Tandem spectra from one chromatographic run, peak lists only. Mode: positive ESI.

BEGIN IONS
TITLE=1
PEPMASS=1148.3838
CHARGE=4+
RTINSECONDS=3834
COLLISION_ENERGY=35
827.077 292
876.535 379
926.221 139
961.863 340
1073.325 136
1334.585 546
1335.279 999
1370.156 250
1370.974 310
1419.755 380
1420.478 146
1468.896 210
1470.016 207
1525.821 169
END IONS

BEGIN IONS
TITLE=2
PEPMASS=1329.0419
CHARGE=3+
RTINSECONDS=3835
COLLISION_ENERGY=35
1216.971 169
1371.787 750
1372.521 430
1408.057 166
1421.210 379
1421.962 277
1464.452 363
1477.263 169
1477.886 715
1478.575 587
1606.095 496
1618.815 141
1619.453 999
1620.144 962
END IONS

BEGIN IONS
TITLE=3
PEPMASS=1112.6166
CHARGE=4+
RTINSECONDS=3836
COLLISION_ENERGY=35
639.504 71
648.417 54
696.783 81
705.040 404
726.331 54
744.720 52
859.398 69
1013.325 300
1046.175 95
1178.417 86
1365.031 84
1409.133 138
1519.259 999
1575.885 69
END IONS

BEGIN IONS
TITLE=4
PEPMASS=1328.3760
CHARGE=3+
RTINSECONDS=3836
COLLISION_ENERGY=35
1028.553 92
1123.609 78
1216.720 104
1222.623 128
1240.448 77
1370.734 120
1371.539 839
1421.040 398
1476.802 114
1477.622 719
1618.462 132
1619.182 999
1620.260 124
1692.777 98
END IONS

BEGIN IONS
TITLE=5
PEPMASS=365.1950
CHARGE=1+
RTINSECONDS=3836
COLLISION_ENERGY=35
347.086 999
END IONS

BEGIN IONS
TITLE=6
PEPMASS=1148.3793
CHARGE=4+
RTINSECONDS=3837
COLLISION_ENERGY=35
770.416 100
827.092 208
876.599 195
912.161 113
926.010 302
961.483 317
962.145 174
1130.456 96
1334.610 174
1335.380 999
1370.016 283
1370.806 152
1420.198 380
1525.626 149
END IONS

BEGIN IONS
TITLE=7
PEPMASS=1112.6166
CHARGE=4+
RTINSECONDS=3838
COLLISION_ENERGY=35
535.179 90
591.785 132
603.993 108
639.573 117
704.890 100
705.598 111
859.545 142
1013.432 436
1224.316 162
1364.285 95
1365.033 161
1409.001 122
1518.828 661
1519.485 999
END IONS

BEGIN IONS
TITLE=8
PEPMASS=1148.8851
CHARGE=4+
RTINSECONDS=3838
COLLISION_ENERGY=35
770.640 219
827.000 467
867.980 274
876.502 659
905.063 247
926.121 671
961.505 671
962.346 216
1334.738 846
1335.420 999
1370.693 871
1420.187 944
1469.286 355
1526.445 292
END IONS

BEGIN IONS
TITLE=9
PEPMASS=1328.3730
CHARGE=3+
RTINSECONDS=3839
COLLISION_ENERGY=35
1028.381 103
1129.144 88
1217.054 136
1222.636 86
1240.493 117
1370.882 151
1371.637 674
1420.277 91
1421.159 384
1476.677 112
1477.670 833
1570.527 85
1618.505 134
1619.322 999
END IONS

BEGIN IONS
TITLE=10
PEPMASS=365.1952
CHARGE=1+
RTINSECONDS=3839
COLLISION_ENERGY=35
329.064 26
347.093 999
END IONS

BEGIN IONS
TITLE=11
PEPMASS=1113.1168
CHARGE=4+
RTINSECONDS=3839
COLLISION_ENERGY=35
591.980 30
648.495 87
649.304 30
705.127 235
859.629 36
860.468 31
1013.528 225
1051.271 33
1364.804 34
1365.497 144
1408.826 31
1409.920 51
1519.230 61
1520.097 999
END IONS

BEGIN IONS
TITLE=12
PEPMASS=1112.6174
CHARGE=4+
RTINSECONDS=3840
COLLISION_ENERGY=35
534.109 60
583.125 72
648.469 199
705.031 284
898.618 64
1013.284 152
1093.691 72
1364.897 92
1408.797 120
1470.566 59
1511.158 76
1518.774 458
1519.426 999
1576.100 92
END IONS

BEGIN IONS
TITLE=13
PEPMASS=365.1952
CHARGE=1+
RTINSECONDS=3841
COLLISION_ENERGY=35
347.142 999
END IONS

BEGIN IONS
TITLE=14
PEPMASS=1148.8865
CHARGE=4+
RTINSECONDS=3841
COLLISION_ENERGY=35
770.322 141
826.918 114
870.388 130
876.492 261
877.328 140
925.945 350
939.118 123
961.744 208
1335.055 999
1370.433 397
1420.429 256
1468.702 180
1469.848 184
1526.354 121
END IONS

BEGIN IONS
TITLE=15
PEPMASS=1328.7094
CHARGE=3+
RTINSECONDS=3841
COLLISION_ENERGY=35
1028.485 104
1217.398 133
1222.630 104
1371.248 409
1372.016 701
1420.689 107
1421.324 399
1477.747 999
1478.548 172
1605.948 175
1618.895 494
1619.534 811
1620.145 366
1692.952 99
END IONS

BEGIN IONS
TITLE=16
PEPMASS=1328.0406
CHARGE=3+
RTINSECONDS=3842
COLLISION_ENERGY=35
1028.562 82
1128.624 82
1216.820 72
1222.727 87
1240.793 105
1370.495 338
1371.422 457
1420.092 138
1420.917 279
1476.667 276
1477.504 568
1478.228 74
1618.021 323
1619.040 999
END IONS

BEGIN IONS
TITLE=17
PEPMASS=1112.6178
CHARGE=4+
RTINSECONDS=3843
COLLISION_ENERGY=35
448.309 37
527.776 99
639.718 41
648.408 260
685.397 39
691.717 50
704.840 60
895.720 36
1013.293 61
1182.699 60
1409.086 35
1519.310 999
1575.724 199
1633.433 39
END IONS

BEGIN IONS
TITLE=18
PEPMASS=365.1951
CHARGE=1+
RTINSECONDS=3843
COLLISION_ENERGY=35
347.134 999
END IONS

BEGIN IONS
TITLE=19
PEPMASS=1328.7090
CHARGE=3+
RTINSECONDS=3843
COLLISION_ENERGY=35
1028.491 72
1217.171 98
1222.506 88
1240.752 109
1371.219 323
1372.056 550
1420.734 242
1421.409 195
1464.544 81
1477.302 376
1478.094 659
1605.985 165
1618.887 482
1619.719 999
END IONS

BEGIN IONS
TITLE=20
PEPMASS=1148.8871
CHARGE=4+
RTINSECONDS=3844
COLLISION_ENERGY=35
770.576 135
826.962 280
876.400 308
926.006 368
926.723 216
961.668 624
1334.682 999
1335.475 799
1370.877 539
1420.325 243
1455.673 148
1468.802 157
1469.756 408
1526.549 280
END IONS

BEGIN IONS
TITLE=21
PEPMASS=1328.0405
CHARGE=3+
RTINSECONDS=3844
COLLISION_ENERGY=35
1216.783 199
1370.498 293
1371.417 502
1419.925 104
1420.610 270
1421.222 102
1476.212 118
1477.327 809
1478.050 108
1570.657 117
1618.095 222
1619.051 999
1620.203 112
1692.535 105
END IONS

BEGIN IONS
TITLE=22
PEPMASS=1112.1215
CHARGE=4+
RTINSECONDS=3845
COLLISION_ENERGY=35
591.985 84
630.462 92
648.063 78
684.449 61
696.428 81
705.119 207
859.721 101
1013.402 222
1363.846 61
1364.943 61
1409.000 101
1518.922 371
1519.603 999
1575.903 74
END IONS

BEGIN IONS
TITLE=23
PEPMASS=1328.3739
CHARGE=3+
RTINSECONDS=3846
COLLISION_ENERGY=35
1216.574 174
1222.555 131
1370.706 210
1371.333 534
1372.024 465
1420.874 280
1421.540 243
1476.667 176
1477.401 573
1478.026 509
1618.877 999
1619.552 655
1620.344 133
1692.657 135
END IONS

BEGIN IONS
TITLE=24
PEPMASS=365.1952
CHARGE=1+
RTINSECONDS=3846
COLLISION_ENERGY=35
347.097 999
END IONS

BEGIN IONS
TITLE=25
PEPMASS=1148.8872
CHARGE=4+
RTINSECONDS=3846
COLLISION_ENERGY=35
770.600 158
826.939 199
876.723 402
912.222 145
926.133 333
961.580 476
1334.650 490
1335.454 999
1370.753 322
1419.733 158
1420.539 501
1469.117 126
1469.843 206
1609.417 159
END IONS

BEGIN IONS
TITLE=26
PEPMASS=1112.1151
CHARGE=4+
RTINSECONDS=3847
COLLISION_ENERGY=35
648.291 107
648.935 53
696.363 32
705.104 294
859.434 43
1013.635 230
1051.201 64
1365.206 184
1408.949 96
1410.008 63
1414.797 33
1519.816 999
1520.621 347
1576.315 67
END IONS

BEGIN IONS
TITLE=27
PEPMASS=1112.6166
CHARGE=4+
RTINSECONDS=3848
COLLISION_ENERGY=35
449.310 53
695.967 114
705.080 212
737.778 52
755.699 55
1013.252 91
1039.987 49
1051.287 63
1251.117 52
1408.862 61
1486.390 33
1519.306 999
1521.150 52
1576.053 131
END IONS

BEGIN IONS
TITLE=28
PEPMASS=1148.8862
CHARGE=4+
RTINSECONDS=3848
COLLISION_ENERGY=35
657.409 169
714.207 162
770.846 189
876.538 227
926.303 217
961.702 346
1334.652 290
1335.377 999
1370.648 763
1371.505 159
1419.456 139
1420.384 336
1470.035 167
1583.076 223
END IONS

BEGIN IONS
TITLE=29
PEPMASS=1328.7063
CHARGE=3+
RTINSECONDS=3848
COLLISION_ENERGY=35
1216.479 68
1222.687 72
1240.627 83
1371.348 318
1372.070 676
1420.728 138
1421.415 275
1464.601 76
1477.332 315
1478.112 746
1605.415 83
1618.902 327
1619.679 999
1693.165 106
END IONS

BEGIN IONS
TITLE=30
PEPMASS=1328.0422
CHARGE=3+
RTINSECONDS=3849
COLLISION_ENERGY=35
1028.405 139
1204.574 117
1216.626 152
1370.517 402
1371.375 591
1420.171 261
1420.941 419
1476.926 897
1477.741 667
1478.530 122
1618.410 700
1619.062 999
1620.089 228
1749.839 132
END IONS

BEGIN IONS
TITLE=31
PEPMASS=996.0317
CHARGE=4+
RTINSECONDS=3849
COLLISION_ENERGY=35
775.247 240
803.932 190
860.727 283
910.099 955
914.664 518
1081.491 220
1082.413 999
1131.699 432
1132.399 400
1187.995 286
1188.839 220
1216.463 316
1217.133 582
1240.576 222
END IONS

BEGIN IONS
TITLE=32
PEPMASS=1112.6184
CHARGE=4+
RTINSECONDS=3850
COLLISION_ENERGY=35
592.031 82
648.268 175
695.992 86
705.011 318
737.865 58
989.914 51
1013.472 163
1051.185 109
1052.398 50
1094.336 58
1364.621 156
1408.837 119
1518.821 251
1519.497 999
END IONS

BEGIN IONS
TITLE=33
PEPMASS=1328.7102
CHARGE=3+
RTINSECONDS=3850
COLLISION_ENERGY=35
1028.427 96
1217.015 192
1240.603 102
1371.134 195
1372.025 708
1420.735 220
1421.550 249
1464.491 113
1477.320 384
1478.085 777
1605.991 138
1619.057 393
1619.758 999
1692.817 94
END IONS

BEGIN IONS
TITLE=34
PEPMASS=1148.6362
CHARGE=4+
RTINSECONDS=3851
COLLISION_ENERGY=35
763.374 181
827.172 231
903.607 215
926.741 229
944.579 210
961.566 243
1334.635 999
1357.574 169
1369.841 544
1419.605 183
1420.336 164
1469.099 173
1495.408 194
1638.786 284
END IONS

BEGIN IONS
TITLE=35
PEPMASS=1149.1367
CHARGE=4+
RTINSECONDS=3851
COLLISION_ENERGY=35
761.885 79
827.039 99
869.741 60
876.568 187
905.270 72
926.131 292
961.749 347
1334.776 66
1335.576 999
1371.085 494
1420.325 301
1421.082 146
1470.244 203
1526.789 108
END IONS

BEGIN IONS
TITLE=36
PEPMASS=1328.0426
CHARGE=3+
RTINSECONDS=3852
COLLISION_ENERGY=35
1028.409 139
1222.601 184
1240.656 95
1370.542 452
1371.395 508
1372.119 100
1420.146 190
1420.950 302
1476.589 403
1477.535 767
1617.883 110
1618.732 999
1619.721 281
1692.570 72
END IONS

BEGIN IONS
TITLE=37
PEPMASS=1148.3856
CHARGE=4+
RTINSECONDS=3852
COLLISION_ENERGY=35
687.434 98
770.632 129
876.673 164
905.104 95
926.051 395
961.714 193
1031.944 90
1109.478 84
1335.212 999
1370.090 126
1371.040 571
1419.702 137
1420.372 131
1470.033 177
END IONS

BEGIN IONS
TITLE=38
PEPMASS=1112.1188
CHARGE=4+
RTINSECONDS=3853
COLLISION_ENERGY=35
526.260 58
635.232 47
648.425 205
696.695 50
704.958 320
738.258 79
859.569 64
868.577 48
941.089 55
1013.205 128
1234.792 48
1365.040 84
1408.838 57
1519.359 999
END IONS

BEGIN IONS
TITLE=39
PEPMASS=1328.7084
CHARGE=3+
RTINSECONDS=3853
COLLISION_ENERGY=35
1010.441 66
1028.529 83
1216.647 104
1222.580 85
1240.512 88
1371.267 390
1372.051 576
1421.344 296
1464.121 117
1477.279 332
1478.167 722
1605.907 124
1619.284 999
1620.067 391
END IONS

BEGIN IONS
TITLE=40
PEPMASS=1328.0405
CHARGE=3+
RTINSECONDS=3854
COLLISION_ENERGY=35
1123.417 112
1215.976 105
1216.756 109
1240.642 103
1370.478 242
1371.393 633
1372.407 159
1420.261 247
1420.950 320
1476.812 672
1477.585 623
1618.309 677
1619.079 999
1619.781 198
END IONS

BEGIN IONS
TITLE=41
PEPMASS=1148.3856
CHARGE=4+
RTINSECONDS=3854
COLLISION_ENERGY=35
770.774 115
820.179 101
827.019 133
876.808 285
925.970 127
926.725 143
961.810 346
1335.673 999
1336.419 232
1371.054 417
1420.347 259
1421.113 405
1470.660 208
1526.764 135
END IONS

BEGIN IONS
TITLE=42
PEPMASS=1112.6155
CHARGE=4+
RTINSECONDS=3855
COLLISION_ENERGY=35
526.909 70
639.985 51
648.482 152
704.899 290
705.726 51
1013.352 353
1035.773 49
1051.373 46
1093.833 47
1094.736 77
1364.763 56
1408.974 170
1519.346 999
1576.223 167
END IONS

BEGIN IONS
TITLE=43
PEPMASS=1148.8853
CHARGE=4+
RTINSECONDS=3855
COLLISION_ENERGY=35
770.684 200
820.116 106
827.051 207
876.797 196
905.108 147
912.193 98
925.996 109
952.815 106
961.715 452
1335.151 999
1370.683 222
1420.450 508
1469.831 159
1526.345 224
END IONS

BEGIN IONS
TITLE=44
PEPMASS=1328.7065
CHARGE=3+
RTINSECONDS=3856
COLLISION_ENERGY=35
1216.849 205
1222.597 123
1240.721 152
1371.297 440
1372.023 661
1421.145 435
1464.217 126
1477.204 386
1478.018 819
1605.275 113
1606.071 142
1618.831 524
1619.496 999
1620.210 287
END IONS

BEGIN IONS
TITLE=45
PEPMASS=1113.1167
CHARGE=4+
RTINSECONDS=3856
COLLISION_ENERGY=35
639.641 79
648.420 97
649.127 59
705.189 316
859.961 73
1013.297 75
1013.989 151
1051.576 77
1365.206 106
1365.987 59
1408.731 55
1519.384 189
1520.147 999
1576.667 79
END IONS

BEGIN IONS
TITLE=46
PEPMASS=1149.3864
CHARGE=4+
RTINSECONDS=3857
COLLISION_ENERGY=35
770.624 107
820.665 91
826.986 100
827.623 109
876.708 217
926.193 347
961.787 433
1335.241 377
1336.053 999
1371.104 388
1420.332 144
1421.109 340
1470.369 329
1526.769 84
END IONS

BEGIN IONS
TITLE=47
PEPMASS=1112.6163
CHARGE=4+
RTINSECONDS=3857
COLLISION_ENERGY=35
648.549 236
704.916 403
845.786 48
851.212 76
859.619 161
1013.336 291
1137.053 49
1188.245 57
1364.832 203
1408.690 121
1409.308 69
1414.369 86
1519.441 999
1520.567 57
END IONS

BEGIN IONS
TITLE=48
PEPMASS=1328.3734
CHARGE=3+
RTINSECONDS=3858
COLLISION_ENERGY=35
1028.465 141
1216.671 113
1240.470 105
1370.724 186
1371.517 999
1372.555 175
1420.874 414
1421.518 165
1477.219 656
1477.903 527
1478.583 110
1618.816 871
1619.567 790
1692.722 125
END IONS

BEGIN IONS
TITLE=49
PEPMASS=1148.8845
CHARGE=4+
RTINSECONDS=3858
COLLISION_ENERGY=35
705.286 124
827.077 192
876.530 617
905.217 171
926.067 326
961.583 554
1334.552 414
1335.317 999
1336.086 159
1370.848 253
1420.218 469
1420.973 153
1469.978 193
1526.497 299
END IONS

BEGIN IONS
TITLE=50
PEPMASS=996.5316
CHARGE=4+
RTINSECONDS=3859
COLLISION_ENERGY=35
775.650 238
860.422 254
909.972 456
910.696 117
914.362 228
1081.418 246
1082.380 999
1131.825 519
1188.047 174
1215.621 215
1216.610 353
1217.329 181
1370.896 109
1371.502 125
END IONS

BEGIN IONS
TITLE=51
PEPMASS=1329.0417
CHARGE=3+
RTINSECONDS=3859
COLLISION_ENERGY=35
1217.098 178
1371.684 798
1372.434 615
1408.033 185
1421.384 391
1421.996 261
1464.546 267
1477.709 744
1478.534 942
1606.192 512
1619.363 949
1619.994 999
1620.730 202
1693.384 154
END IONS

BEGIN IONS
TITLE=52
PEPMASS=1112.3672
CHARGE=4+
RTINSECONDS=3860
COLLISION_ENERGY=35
357.026 270
391.940 250
704.835 538
738.609 184
883.676 174
969.593 219
1018.879 147
1050.879 387
1054.044 169
1364.117 562
1518.346 986
1518.952 999
1676.653 205
1724.382 227
END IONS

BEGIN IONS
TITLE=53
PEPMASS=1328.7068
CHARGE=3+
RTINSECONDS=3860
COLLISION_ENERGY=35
1028.445 82
1217.458 90
1222.567 78
1371.234 309
1372.026 574
1421.207 350
1422.012 82
1464.556 82
1477.275 248
1477.984 581
1478.822 82
1606.115 81
1619.382 999
1620.251 268
END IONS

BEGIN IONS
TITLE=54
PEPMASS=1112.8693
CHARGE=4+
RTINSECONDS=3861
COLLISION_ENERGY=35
648.645 107
696.056 51
705.122 173
1013.645 127
1014.289 51
1364.784 72
1365.516 62
1408.947 71
1409.969 36
1414.668 32
1519.676 999
1520.575 47
1575.948 41
1576.627 33
END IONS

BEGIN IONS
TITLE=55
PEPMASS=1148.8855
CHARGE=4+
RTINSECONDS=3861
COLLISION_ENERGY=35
770.543 209
820.319 114
827.081 117
876.398 378
905.052 129
926.032 191
961.474 373
1121.894 119
1129.151 117
1335.188 999
1370.642 443
1420.222 830
1469.909 254
1526.399 223
END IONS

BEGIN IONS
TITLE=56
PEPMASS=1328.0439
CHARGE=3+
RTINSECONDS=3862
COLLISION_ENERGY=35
1010.453 123
1028.379 130
1216.577 141
1240.593 121
1370.669 462
1371.534 730
1420.530 250
1421.148 170
1476.779 578
1477.495 999
1605.115 108
1618.299 641
1619.005 649
1619.661 277
END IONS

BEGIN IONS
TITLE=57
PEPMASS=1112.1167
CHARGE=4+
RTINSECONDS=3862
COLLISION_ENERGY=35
535.276 81
578.099 56
591.868 41
604.629 42
648.365 130
696.028 100
705.110 254
757.350 41
1013.300 152
1094.237 55
1364.729 145
1365.720 44
1408.722 80
1519.450 999
END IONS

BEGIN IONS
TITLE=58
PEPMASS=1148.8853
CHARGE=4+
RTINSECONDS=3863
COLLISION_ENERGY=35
770.558 210
826.932 139
876.794 269
926.285 468
939.306 146
952.724 192
961.710 999
1334.783 702
1335.468 981
1370.843 550
1420.460 502
1469.640 465
1525.827 209
1526.705 156
END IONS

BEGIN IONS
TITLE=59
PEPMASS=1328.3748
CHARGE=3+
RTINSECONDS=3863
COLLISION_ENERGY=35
745.106 88
1216.533 143
1217.327 133
1222.691 102
1240.603 125
1370.802 183
1371.615 962
1420.624 210
1421.326 324
1477.351 683
1478.119 413
1618.902 999
1619.636 721
1692.778 228
END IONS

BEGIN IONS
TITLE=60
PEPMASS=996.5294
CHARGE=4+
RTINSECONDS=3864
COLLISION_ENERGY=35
775.616 191
860.364 296
910.078 647
914.096 195
914.741 412
1081.393 242
1082.180 999
1082.871 378
1130.726 170
1131.767 762
1188.443 310
1216.659 508
1240.446 209
1371.480 156
END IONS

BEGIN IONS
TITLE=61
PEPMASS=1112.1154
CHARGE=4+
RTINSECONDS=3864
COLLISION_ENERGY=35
592.174 74
648.860 82
695.908 41
696.633 57
705.221 262
738.433 40
1013.685 247
1051.559 46
1365.323 98
1408.851 88
1409.850 59
1518.931 67
1520.030 999
1576.919 55
END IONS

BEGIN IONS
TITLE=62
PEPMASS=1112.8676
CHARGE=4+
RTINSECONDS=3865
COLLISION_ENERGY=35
592.086 64
639.613 42
648.513 93
674.128 41
695.859 58
704.995 223
1013.569 169
1051.307 46
1365.198 113
1408.876 90
1518.831 95
1519.781 999
1520.567 51
1576.269 32
END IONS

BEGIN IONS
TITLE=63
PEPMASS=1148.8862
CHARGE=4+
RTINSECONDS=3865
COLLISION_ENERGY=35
770.556 173
811.363 145
827.067 474
876.512 199
911.858 149
926.358 293
961.497 218
980.421 225
1334.693 391
1335.327 999
1370.841 509
1420.383 284
1470.139 299
1526.423 186
END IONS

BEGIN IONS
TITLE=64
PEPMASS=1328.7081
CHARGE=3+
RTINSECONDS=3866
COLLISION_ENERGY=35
1028.452 130
1217.102 130
1222.493 126
1371.285 409
1372.085 717
1421.132 366
1421.825 146
1464.143 174
1477.264 388
1478.049 993
1605.891 114
1618.956 688
1619.771 999
1693.184 115
END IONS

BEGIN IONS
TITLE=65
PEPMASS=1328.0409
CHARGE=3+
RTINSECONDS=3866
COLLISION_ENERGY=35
1028.405 134
1128.359 104
1216.745 126
1240.554 97
1370.825 466
1371.615 490
1420.531 226
1421.157 193
1476.518 303
1477.407 676
1478.308 115
1618.326 404
1619.081 999
1620.003 97
END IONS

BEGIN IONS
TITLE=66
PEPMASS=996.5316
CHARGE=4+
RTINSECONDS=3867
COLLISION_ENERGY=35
775.489 273
803.873 176
860.572 415
910.043 779
914.597 586
1081.473 412
1082.359 999
1130.811 259
1131.806 492
1188.352 287
1216.102 164
1216.974 706
1218.093 225
1371.609 193
END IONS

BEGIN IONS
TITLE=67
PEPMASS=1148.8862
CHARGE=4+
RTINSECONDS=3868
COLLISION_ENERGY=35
770.538 112
827.209 146
876.572 205
904.816 108
912.001 136
925.947 269
961.549 263
1334.334 215
1335.289 999
1370.213 176
1370.923 499
1420.306 464
1470.003 253
1526.442 188
END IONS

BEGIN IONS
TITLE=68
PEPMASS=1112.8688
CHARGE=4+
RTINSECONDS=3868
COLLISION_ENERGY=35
592.011 208
648.654 212
696.134 54
705.253 453
1013.344 475
1051.186 58
1295.811 49
1364.654 96
1365.270 135
1408.888 129
1519.372 952
1520.021 999
1521.050 59
1576.427 116
END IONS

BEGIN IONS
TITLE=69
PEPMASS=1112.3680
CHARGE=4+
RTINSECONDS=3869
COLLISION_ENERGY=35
569.667 318
704.859 830
803.412 197
860.408 252
885.516 180
941.616 207
948.771 182
1012.928 716
1013.529 234
1045.223 175
1093.312 338
1364.613 223
1518.429 999
1519.187 823
END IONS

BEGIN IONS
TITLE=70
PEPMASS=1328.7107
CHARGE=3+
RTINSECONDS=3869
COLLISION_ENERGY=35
1028.463 111
1217.071 90
1371.223 255
1372.109 628
1420.833 171
1421.542 324
1477.172 136
1477.787 655
1478.512 160
1605.415 94
1606.084 105
1619.354 999
1620.150 314
1693.268 89
END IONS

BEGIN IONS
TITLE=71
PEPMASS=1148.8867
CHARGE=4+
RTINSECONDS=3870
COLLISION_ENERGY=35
770.503 159
827.175 277
867.481 119
876.713 334
903.022 62
926.032 250
961.534 421
1251.636 62
1335.207 999
1370.815 359
1420.273 506
1469.677 246
1526.431 101
1610.077 65
END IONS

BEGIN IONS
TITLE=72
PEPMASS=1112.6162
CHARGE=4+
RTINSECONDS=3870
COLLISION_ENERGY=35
449.101 51
648.366 144
705.121 310
809.920 45
1013.560 157
1051.126 40
1295.873 58
1316.243 47
1364.376 45
1365.065 78
1408.960 76
1518.545 124
1519.450 999
1575.878 41
END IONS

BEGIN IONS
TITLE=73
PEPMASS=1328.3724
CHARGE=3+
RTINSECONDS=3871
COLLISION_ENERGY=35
1010.706 95
1028.392 113
1141.532 99
1216.367 113
1370.553 128
1371.317 577
1371.989 472
1420.590 247
1421.292 306
1477.266 695
1477.954 355
1570.640 123
1618.834 806
1619.568 999
END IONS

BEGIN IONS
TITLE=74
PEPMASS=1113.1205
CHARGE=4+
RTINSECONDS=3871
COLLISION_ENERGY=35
592.413 53
648.554 253
696.274 60
705.142 291
859.661 60
860.679 53
1013.661 251
1051.651 63
1365.161 205
1408.949 97
1409.980 65
1519.883 999
1520.650 359
1576.627 110
END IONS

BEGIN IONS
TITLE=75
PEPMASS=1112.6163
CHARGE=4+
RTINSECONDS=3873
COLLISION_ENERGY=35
568.645 61
591.856 81
603.797 60
639.709 77
648.586 107
673.260 52
704.968 157
738.155 52
1013.332 91
1094.663 65
1105.468 53
1364.745 210
1519.304 999
1520.116 128
END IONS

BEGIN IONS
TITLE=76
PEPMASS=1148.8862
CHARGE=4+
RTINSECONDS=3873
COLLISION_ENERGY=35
827.215 183
876.643 241
926.113 291
961.461 571
962.136 146
1102.151 105
1334.551 162
1335.438 999
1370.550 300
1371.206 159
1419.717 244
1420.448 384
1469.797 305
1526.437 164
END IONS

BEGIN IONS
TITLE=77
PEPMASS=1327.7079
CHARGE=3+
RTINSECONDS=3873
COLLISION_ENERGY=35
1010.502 83
1028.429 98
1216.720 112
1222.677 94
1240.511 110
1371.327 731
1372.098 289
1421.161 348
1476.757 88
1477.617 969
1570.608 100
1605.090 84
1618.929 999
1619.653 504
END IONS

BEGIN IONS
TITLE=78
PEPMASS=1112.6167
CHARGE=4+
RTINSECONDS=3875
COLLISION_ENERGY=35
648.440 190
701.560 53
704.966 301
809.959 45
943.599 38
1013.270 219
1183.010 99
1365.017 141
1408.882 114
1423.550 85
1486.551 63
1518.923 119
1519.597 999
1632.435 44
END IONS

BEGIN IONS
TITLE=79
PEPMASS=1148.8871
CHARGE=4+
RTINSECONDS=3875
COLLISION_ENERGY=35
713.978 113
770.419 106
827.109 236
876.565 299
926.111 313
961.472 442
962.714 108
1334.712 382
1335.399 999
1370.863 565
1420.295 305
1469.945 493
1526.567 223
1582.747 121
END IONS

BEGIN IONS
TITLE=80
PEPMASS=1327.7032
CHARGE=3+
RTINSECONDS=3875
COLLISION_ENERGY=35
1028.538 67
1216.578 101
1222.586 75
1240.555 77
1371.619 566
1372.481 86
1421.247 358
1464.482 88
1477.284 335
1477.910 394
1478.553 165
1606.112 88
1619.478 999
1692.676 80
END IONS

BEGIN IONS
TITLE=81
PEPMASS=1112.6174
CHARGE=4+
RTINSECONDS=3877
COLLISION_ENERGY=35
489.815 52
583.473 58
591.811 77
697.309 41
704.911 109
859.684 67
902.408 43
1013.345 188
1078.898 86
1364.901 211
1408.986 67
1519.380 999
1520.262 65
1576.141 84
END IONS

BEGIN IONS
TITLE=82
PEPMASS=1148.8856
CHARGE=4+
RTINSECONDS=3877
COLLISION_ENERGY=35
578.765 83
827.147 186
848.510 95
876.506 250
926.040 192
961.540 206
1103.744 116
1335.192 999
1350.326 86
1370.478 324
1420.424 535
1468.811 98
1470.023 136
1674.694 83
END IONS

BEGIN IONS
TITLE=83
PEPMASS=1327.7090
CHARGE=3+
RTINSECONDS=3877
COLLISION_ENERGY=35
1217.095 98
1222.549 128
1240.404 139
1370.637 115
1371.376 699
1372.069 265
1420.688 304
1421.311 135
1476.772 134
1477.588 859
1478.565 133
1618.914 999
1619.641 566
1692.734 79
END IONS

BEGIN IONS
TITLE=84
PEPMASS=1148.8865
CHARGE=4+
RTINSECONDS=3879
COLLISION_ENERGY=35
770.472 216
869.545 175
876.504 341
926.065 199
939.260 147
961.496 378
1282.761 148
1334.653 341
1335.617 999
1370.757 900
1420.252 484
1469.444 143
1470.102 287
1526.292 273
END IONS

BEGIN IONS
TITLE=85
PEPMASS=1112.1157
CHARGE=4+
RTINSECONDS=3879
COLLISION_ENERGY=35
639.572 36
648.373 93
696.781 54
704.990 144
729.715 45
859.488 56
1013.404 116
1051.332 46
1365.290 102
1408.812 87
1486.950 43
1519.726 999
1520.495 56
1576.150 43
END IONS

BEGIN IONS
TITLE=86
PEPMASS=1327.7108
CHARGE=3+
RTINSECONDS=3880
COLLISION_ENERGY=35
1222.443 136
1240.724 164
1371.287 568
1372.076 745
1420.750 218
1421.565 420
1464.062 187
1477.313 475
1478.080 909
1606.119 191
1618.927 492
1619.549 999
1620.182 387
1692.782 156
END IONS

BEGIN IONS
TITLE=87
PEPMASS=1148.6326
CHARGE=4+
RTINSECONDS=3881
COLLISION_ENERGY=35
770.608 247
811.119 191
827.130 199
876.698 325
904.989 358
961.853 691
1281.689 261
1282.618 254
1334.784 999
1336.167 358
1369.802 330
1419.975 439
1469.366 194
1673.645 331
END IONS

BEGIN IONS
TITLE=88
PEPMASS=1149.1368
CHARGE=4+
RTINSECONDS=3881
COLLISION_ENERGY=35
762.262 68
770.672 141
827.199 151
876.613 260
926.163 142
961.678 381
1335.600 999
1371.154 227
1420.532 249
1421.164 139
1469.806 103
1470.467 324
1526.444 159
1583.322 79
END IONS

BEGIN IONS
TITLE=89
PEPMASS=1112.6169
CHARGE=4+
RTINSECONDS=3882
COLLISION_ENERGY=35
583.479 88
705.044 112
888.183 47
1013.235 320
1035.454 69
1187.875 60
1234.885 51
1292.210 46
1295.917 84
1364.917 78
1379.768 50
1408.893 181
1519.463 999
1575.916 50
END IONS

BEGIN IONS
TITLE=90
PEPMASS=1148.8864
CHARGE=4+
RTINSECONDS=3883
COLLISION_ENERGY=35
761.505 111
818.065 159
827.055 117
876.522 588
905.095 326
926.181 126
961.735 223
1334.735 316
1335.441 999
1370.779 440
1420.393 753
1469.988 217
1526.404 176
1673.388 118
END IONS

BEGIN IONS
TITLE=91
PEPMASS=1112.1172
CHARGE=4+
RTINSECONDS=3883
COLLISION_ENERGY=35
583.319 68
591.710 82
639.026 78
639.666 90
648.456 123
696.067 70
704.992 246
1013.323 177
1046.078 62
1364.843 141
1408.883 82
1519.402 999
1520.005 218
1576.084 131
END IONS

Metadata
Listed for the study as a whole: Petroselinum crispum, blank sample
Instrument: LTQ-FT (Thermo Fisher Scientific)
Run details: cultivar: Paramount; treatment: cultivation shelf grown, 34S labeled; organism: Petroselinum crispum
Study: LC-MS analysis of parsley
Repository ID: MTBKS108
